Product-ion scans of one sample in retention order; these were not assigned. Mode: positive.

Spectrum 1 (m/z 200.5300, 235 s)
strong (>30%): 176.9768 158.9674 140.9590
medium (5-30%): 159.9682 196.9888 97.9912 101.9492 167.0415 134.9340 160.9833 115.9797 134.0685 124.0876 114.9703 120.9529 131.9765 132.9738 147.9824 153.0289 160.9631 135.0381 119.9635 129.0761 150.9630 197.0167 99.9878 143.9621 156.9684 174.9735 96.9329 139.9478 166.9977 141.9348 168.9687 181.9817 127.0716

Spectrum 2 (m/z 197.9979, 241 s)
strong (>30%): 174.9737 176.9753 156.9618 158.9711 122.9465 138.9586
medium (5-30%): 125.9325 155.0001 101.9481 195.0331 139.9504 141.9540 116.9282 168.9215 148.0141 140.9620 126.9664 134.9411 163.9184 166.9671 137.9657 178.9848 165.0951 123.9570 158.8393

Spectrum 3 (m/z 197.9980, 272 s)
strong (>30%): 138.9522 158.9679 156.9598 176.9843
medium (5-30%): 174.9709 115.9628 168.0825 108.9608 140.9539 168.9635 184.0984 120.9551 122.9493 156.9837 150.9584 160.9078 175.9730 139.9457 194.9247 177.9772 108.9899 158.8820

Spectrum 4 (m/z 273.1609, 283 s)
strong (>30%): 244.1287 203.0869 210.0993 176.9403 213.1363 235.1304 183.1058 210.9483 243.0884 109.9956 204.1319 242.9209 222.1406 179.0885 119.0889 190.1115 198.0798 211.0784 231.1307 113.9833 185.9932

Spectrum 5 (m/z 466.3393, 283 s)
strong (>30%): 337.2532 412.2869 338.2577 213.1673 227.1403
medium (5-30%): 225.1632 319.2418 158.0800 121.1015 209.1305 293.2318 203.1389 211.1485 320.2449 159.1178 161.1332 199.1477 413.2871 241.1929 145.1037 255.1730 227.1763 215.1822 294.2297 183.1168 279.2148 185.1322 229.1547 308.3775 160.1237 219.1773 142.0490 152.1123 198.1096 435.2596 267.1714

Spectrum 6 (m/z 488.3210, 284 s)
strong (>30%): 413.2649 470.2828 418.8179 239.1239 398.9435 183.1222 195.1110 294.8981 362.1078 237.1093 361.8163 169.1059 135.0013 396.8553 486.3129 376.3214 110.9727 244.9229 332.8547 378.8506 428.7117 171.0108 347.2179 263.1982 414.2809 469.1617 302.3506 412.8431 453.2373 299.1546 340.8503 471.2955
medium (5-30%): 222.1231 253.0625 283.9221 438.2334

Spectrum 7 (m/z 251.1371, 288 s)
strong (>30%): 149.0583 121.0278
medium (5-30%): 200.9471 150.0670 240.0602 203.9118 149.0958 205.1239 165.9374 226.9570 122.0741 177.0754 216.9287 167.9147 234.9474 97.9919 234.1275 122.0323 179.0246 192.9457 211.9439 198.9210 212.9185 232.9262 209.1572 154.9034 188.9799 193.0480 157.0184 152.9429 122.1071 134.0686 203.0658 114.9661

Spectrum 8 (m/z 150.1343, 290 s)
strong (>30%): 135.1032 134.0964
medium (5-30%): 120.0785 136.1062
weak (<5%): 122.0947

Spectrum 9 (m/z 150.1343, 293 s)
strong (>30%): 135.1030 134.0968
medium (5-30%): 120.0805 136.1063 107.0743 118.0653
weak (<5%): 116.9293 105.0577

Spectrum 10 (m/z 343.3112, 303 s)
strong (>30%): 240.2315
medium (5-30%): 95.0843 161.0162 165.0464 232.9109 273.8946 241.0478 264.9280 160.1209 201.1644 150.0402 211.0813 300.9089 240.0663 286.9175 244.9226 241.0787 241.2392 175.0315 170.0230 114.9128 279.1133 255.1147 153.0930 274.2010 83.0407 174.9446 218.9369 333.8753 192.0206 270.9251 202.9523 242.2389 183.1634 250.8918 109.0958

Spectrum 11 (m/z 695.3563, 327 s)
strong (>30%): 421.2242 561.2919 565.0845 634.3304 317.0772 254.1463 552.2990 113.0643 249.1487 276.1391 521.9023 611.7437 348.1826 397.8786 564.7865 569.7731 470.3088 593.1526 676.2792 191.8388 345.3845 342.1778 521.3023 368.2191 516.8406 545.2637 510.0762 303.9062 332.1360 352.2235 445.9326 451.2648 355.2592 520.7981 693.4505 543.8566

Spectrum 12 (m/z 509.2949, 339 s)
strong (>30%): 220.9322 285.1406 177.0967 149.0594 181.0836 364.8395 388.8868 419.3106 310.8882 351.0404 207.1015 210.0360 263.1172 390.2184 491.2492 107.9783 364.8737 365.2729 507.2466 393.1708 320.1892 355.8783 355.0978 381.2636 447.2826 319.1893 402.8403 479.2155 123.0414 261.1646 507.2947 381.1392 197.0756 239.1484 285.1674 332.8763

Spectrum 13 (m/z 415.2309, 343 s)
strong (>30%): 119.0845 135.0818
medium (5-30%): 107.0826 166.0246 331.9474 413.2766 189.0156 133.0635 352.8886 117.0691 120.0876 264.8796 297.0344 189.1227 333.2032 334.8654 225.1468 164.9238 200.2031 230.0527 322.8585 252.9041 266.9014 359.2087 314.8450 259.0782 143.0897 199.1036 345.9061 195.0330 366.8570 276.8903 411.7891
weak (<5%): 332.1251

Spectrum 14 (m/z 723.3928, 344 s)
strong (>30%): 563.0800 437.1911 193.0784 522.2885 441.2963 193.1503 530.7871 607.3556 632.7972 325.0900 499.1721 227.0199 482.2655 517.3110 543.2484 721.3440 438.2008 558.9507 212.1033 257.0575 371.6755 603.3110 494.7665 530.8743 123.0810 525.1943 295.1405 351.1372 382.1188 276.1290 269.1461 543.8005 658.1633 561.3010 626.7789 640.7219

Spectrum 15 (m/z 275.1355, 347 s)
strong (>30%): 130.9995 149.0124 158.9948 105.0702 156.0336 143.0021 201.0060 131.0841 145.0984
medium (5-30%): 191.0194 227.0213 112.9895 147.0295 219.0174 233.0328 132.0048 182.9964 187.0341 198.0516 117.0669 134.0201 194.0977 117.0197 125.0583 109.1020 126.9707 140.9803 205.0315 253.9017 152.9477 214.9139 161.0641 157.0682 101.0053 118.0032 155.0866

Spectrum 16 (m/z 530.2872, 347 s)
strong (>30%): 285.2390 303.1118 376.9657 520.6974 317.2504 330.9180 198.0600 392.8366 487.1593 286.2402 330.8818 454.8182 354.8499 416.9376 276.1222 211.2028 359.2535 109.1041 260.2099 381.1154 169.0848 365.1622 377.1860 258.1177 348.9772 528.3044 463.2051 264.9894 348.8917 396.3155 448.9250 509.1635 275.1210 411.1991 513.2402 286.1156

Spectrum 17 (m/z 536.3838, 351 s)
strong (>30%): 104.1062 132.1023
medium (5-30%): 178.1080 319.1891 397.3189 169.0876 179.1072 214.1633 408.2185 100.9494 421.2444 161.1299 453.8853 266.1864 477.2743 291.1877 233.1169 347.0692 394.1200 201.1588 331.8820 389.2321 139.0711 211.0958 221.1511 492.3436 181.0809 349.2379 357.1521 333.2030 489.0504 165.0845 459.2776 466.8707 133.9050 245.1190

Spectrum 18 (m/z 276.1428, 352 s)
strong (>30%): 131.0006 156.0361 191.0204 201.0089 158.9928 147.0312 227.0200 149.0125 91.0525 112.9901 119.0844
medium (5-30%): 143.0085 147.1145 233.0316 227.9532 100.9785 98.9763 237.0291 161.0728 120.0271 133.0380 190.1305 214.9413 99.0388 232.9330 111.0194 125.9925 162.9324 194.9382 195.9079 95.0869 175.0656 163.1444 205.0328 249.0195 124.9893

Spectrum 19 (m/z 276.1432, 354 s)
strong (>30%): 131.0017 149.0130 95.0881
medium (5-30%): 97.0269 152.9506 156.0363 105.0697 211.9843 212.2365 147.0301 107.0866 158.0375 231.0890 239.0527 127.0380 191.0235 193.9808 109.0251 161.0060 195.0661 222.9778 161.0692 158.9950 222.9332 229.9227 114.0163 121.0991 171.1146 183.1245 203.1081 140.9835 91.0658 195.0206 98.9101 117.0711 134.9918

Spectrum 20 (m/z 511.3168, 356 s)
strong (>30%): 104.1092 132.1018 334.9091 450.2675 298.2154 404.3475 263.0978 383.1973 425.8523 429.3709 277.1055 436.3062 366.8226 508.2484 123.0789 256.1203 388.3924 341.1661 477.2918 325.0758 239.0899 134.0594 328.8688 364.8394 466.2432 288.8492 300.8952 371.8867 281.1320 223.0910 358.9522 331.1863 309.1676 387.8553 494.2710 205.1243

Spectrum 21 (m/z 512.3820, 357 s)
strong (>30%): 104.1080 132.1005
medium (5-30%): 133.1117 253.0624 396.8393 121.1042 188.9855 320.8555 252.1458 257.0609 267.1453 275.1875 350.2690 451.2353 309.1397 359.9409 451.3283 263.1657 201.0714 253.1732 317.1056 339.1914 239.0869 194.0948 357.8672 287.8118 425.1586 361.1918 159.1254 103.0377 357.1372 493.2585 385.2885 348.2123 510.2831 178.1258

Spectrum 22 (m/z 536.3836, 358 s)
strong (>30%): 104.1073 105.1107
medium (5-30%): 534.3336 232.0192 279.1870 349.1528 132.1016 402.3056 403.1004 201.1675 165.0594 234.1339 311.1764 209.0740 223.0912 271.2631 366.8192 416.0247 456.7610 354.8770 193.0827 221.1070 335.1790 185.1342 435.2432 237.1094 275.1976 492.3575 533.0890 387.8596 181.0838 325.1336 363.9888 377.1946 422.9214 446.8244

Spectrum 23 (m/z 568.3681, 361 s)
strong (>30%): 184.0724
medium (5-30%): 185.0749 125.0005 428.8552 409.2563 394.2145 144.0863 328.1939 239.1297 281.1751 484.7552 275.1178 235.1303 320.2315 316.9811 327.2212 365.1831 391.1975 414.8920 104.1029 277.1384 359.1857 494.3015 550.3496 285.2511 403.2793 294.9352 297.1609 566.3809 392.1506 415.2488 339.0700 351.1668 521.2607 566.2955
weak (<5%): 552.7941

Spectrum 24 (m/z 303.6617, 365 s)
strong (>30%): 212.2363 184.0724
medium (5-30%): 250.0101 274.1121 219.9482 123.0811 268.9144 91.0593 107.9680 219.0724 124.9972 245.0722 223.0018 265.1117 138.9210 166.0631 220.9233 121.0691 221.0949 161.1249 213.2348 240.0994 297.1372 112.9881 192.9568 162.9489 118.9261 228.8107 296.0541 210.0620 109.0605 249.1235 196.9164 246.1420

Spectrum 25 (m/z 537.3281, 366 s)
strong (>30%): 535.3109 123.0369 107.9762 375.2100 153.0931 439.2002 423.8135 395.8209 437.8540 445.2855 132.1033 234.1215 252.9167 389.2165 402.0577 135.1215 237.1122 281.1821 153.0020 292.8576 535.2764 183.1382 205.0758 365.7828 369.1629 412.2940 380.1607 403.2837 405.2244 522.2705 407.2099 431.2948 435.0226 259.0782 297.9955 210.1918

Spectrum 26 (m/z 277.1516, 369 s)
strong (>30%): 131.0006 156.0349 149.0125 203.0308
medium (5-30%): 191.0199 140.9929 110.9768 124.0323 117.0669 201.9075 97.0282 95.0863 143.0016 118.0314 152.9503 119.0148 134.0202 134.9919 196.1073 269.9336 119.0861 194.9162 221.0978 128.0225 121.0997 175.1448 107.9669 132.9946 158.9934 242.9209 132.0232 197.0113 145.0940 147.0302 231.9280 91.0526

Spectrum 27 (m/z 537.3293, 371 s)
strong (>30%): 115.0791 104.1272 398.9185 415.2688 325.1469 347.2541 375.2556 407.3257 443.9838 267.1317 185.0388 362.9026 417.2665 466.9517 340.1590 447.3238 329.1281 367.2490 370.0729 355.2209 377.0196 263.1878 235.1393 269.2012 378.1836 416.8398 366.2390 465.3103 229.0817 304.0375 341.2500 181.0913 295.1400 362.2811 243.2091 319.1590

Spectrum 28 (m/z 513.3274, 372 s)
strong (>30%): 371.8859 135.1281 399.1888 147.1144 409.8962 293.1261 163.1468 261.1415 267.1154 307.1581 279.0697 336.2208 166.0499 238.0842 348.1706 387.2550 441.1743 430.8477 181.0859 327.0768 360.1477 107.9719 240.9208 243.9296 257.1145 265.1090 394.2615 450.8833 277.1149 135.0078 334.8647 379.1943 439.2535 142.0438 355.9263 480.3043

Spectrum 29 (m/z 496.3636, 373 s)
strong (>30%): 184.0720 104.1063
medium (5-30%): 185.0770 124.9997 419.2530 307.2142 105.1113 243.1068 164.9184 478.3241 329.2114 360.0272 379.2295 366.8565
weak (<5%): 98.9814 109.1040 166.0577 251.1282 310.9159 416.8156 346.2796 297.0648 407.2777 137.1298 391.8038 394.7837 307.2456 479.3251

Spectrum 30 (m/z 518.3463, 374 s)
strong (>30%): 104.1065 459.2473 313.2751
medium (5-30%): 418.8361 460.2490 261.1096 219.0074 462.2076 155.1089 459.2959 105.1084 242.2852 515.3163 249.9280 516.3242 500.3417 146.9789 249.1483 291.9180 125.0961 247.0856 480.1870 298.1360 310.9510 349.2710 515.1898 179.1097 273.2295 375.2944 463.1965 461.2881 480.2960 350.2499 383.2047 331.0736 281.1384

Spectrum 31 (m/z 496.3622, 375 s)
strong (>30%): 184.0729
medium (5-30%): 104.1058 478.3327 128.9518 265.1482 132.0872 296.9449 330.8348 244.9692 310.9125 412.9849 455.3278 314.2768 363.0432 118.9781 147.1121 185.1284 195.0828 273.1111 336.9697 186.0746 347.2670 275.2267 420.2684 124.9983 185.0742 313.2659 384.8779 448.8408 307.9612 331.9797 248.1693 283.2661 297.1610 137.0576 422.2168

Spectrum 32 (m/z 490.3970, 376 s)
strong (>30%): 104.1068 132.1000 178.1042
medium (5-30%): 340.9597 206.9322 340.8936 434.2585 410.8399 252.1415 323.1834 456.1687 213.0867 418.2628 432.2908 366.8068 391.8785 472.3646 473.3123 387.2513 475.2237 177.0858 333.1735 374.2040 405.2318 220.9383 488.2183 487.3173 457.2235 267.1448 380.8745 398.8630 447.2692 403.1712 431.1743 321.1901 431.2694

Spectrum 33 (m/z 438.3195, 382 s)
strong (>30%): 266.2838 284.2939
medium (5-30%): 206.9351 161.0944 273.1406 365.1583 124.1142 131.0006 364.2499 161.1297 98.9813 281.1416 291.2315 406.9604 267.2847 297.1660 141.1440 285.2981 300.8879 367.8902 193.0892 217.0649 142.0273 293.2047 333.9005 335.1709 354.1603 421.2517 387.1456 191.1087 351.1704 353.1947 213.0490 245.2308 281.1650 436.2807

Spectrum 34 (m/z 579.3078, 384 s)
strong (>30%): 353.2641
medium (5-30%): 249.0050 354.2734 252.8913 562.2666 481.3055 319.2104 422.2170 308.8806 415.2896 123.0413 171.1121 175.0289 212.9840 294.1736 379.9510 237.1121 299.1921 355.2684 519.2910 232.9930 107.9679 337.1928 291.1843 316.1988 360.8588 390.2221 438.9081 479.2022 419.1963 290.1426 343.0322 427.2414 500.1997 149.0230 230.9928

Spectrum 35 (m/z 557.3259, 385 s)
strong (>30%): 313.2754 239.2334 314.2787 95.0843 257.2476
medium (5-30%): 240.2400 139.1498 109.1052 111.1173 109.0293 269.0710 390.8120 474.4089 385.3429 391.1505 179.0965 158.9948 241.2488 190.9943 235.1274 293.1743 342.8811 419.9178 476.1618 137.1292 341.1512 422.9944 281.1433 382.8622 139.0711 173.0807 363.1762 460.3700 221.2245 355.1539 365.0598

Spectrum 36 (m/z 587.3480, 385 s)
strong (>30%): 375.8154 192.1172 377.2404 265.1030 337.2147 546.0583 400.1563 405.1522 337.1672 263.1898 408.8621 233.0325 371.1654 211.1305 358.3490 346.8727 405.3004 489.7240 320.2246 220.0632 519.8217 359.0614 472.8108 321.1620 485.7989 263.1268 585.2972
medium (5-30%): 475.8058 580.1711 431.2781

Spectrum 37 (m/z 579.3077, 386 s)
strong (>30%): 353.2651
medium (5-30%): 354.2669 373.2152 395.2820 409.0347 420.0846 349.2225 317.1653 341.1472 505.2728 302.8900 308.1567 193.0782 319.1959 425.7695 135.1213 137.0622 577.3289 491.3367 261.0516 381.2474 489.7736 191.1060 255.1558 362.2850 291.9179 124.0787 230.9890 249.1153 461.2837 249.0017 505.8635 123.0412 264.9861 333.1990 335.2109

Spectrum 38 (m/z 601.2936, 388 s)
strong (>30%): 601.2958
medium (5-30%): 163.0019 101.0572 132.1030 182.1265 285.1836 157.0156 288.1116 382.8225 583.2852 599.2463 281.9292 361.1870 503.1050 598.2951 264.0924 393.2307 502.8506 440.7604 441.8140 426.2694 467.2439 194.9269 339.1648 561.3989 265.1770 402.2763 398.2230 599.4006 345.1506 374.8392 219.9152 427.2858 251.1247 391.2009 473.3250

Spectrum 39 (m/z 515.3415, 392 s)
strong (>30%): 156.0372 104.1081 509.1498 307.1862 324.9031 411.2353 317.2114 429.2508 459.2429 198.9152 383.1617 311.1229 513.3032 301.1158 253.1506 257.0668 404.2749 450.8583 382.8345 303.1429 132.1031 155.1064 295.9780 342.8181 334.2133 513.3528 244.9348 281.9164 337.1705 494.7925
medium (5-30%): 360.8924

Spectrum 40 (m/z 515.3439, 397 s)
strong (>30%): 147.1147 353.2626 248.9509 310.1764 278.8909 440.8159 260.0530 497.2978 219.1079 310.1273 512.2496 374.8672 240.0912 343.2278 274.1221 333.8720 284.9457 471.3279 441.2381 354.2621 494.0057 309.1118 451.2268 473.1964 445.3151 439.2129 165.1667 452.8389 386.8174 155.0720 453.2837 249.1079 373.8698 394.8634 450.2677 458.0290

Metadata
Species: Acropora yongei
MS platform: maXis
Sample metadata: method: C18 UPLC, positive ESI, maXis Q-TOF; extract: 70% methanol; material: coral tissue extract
Dataset: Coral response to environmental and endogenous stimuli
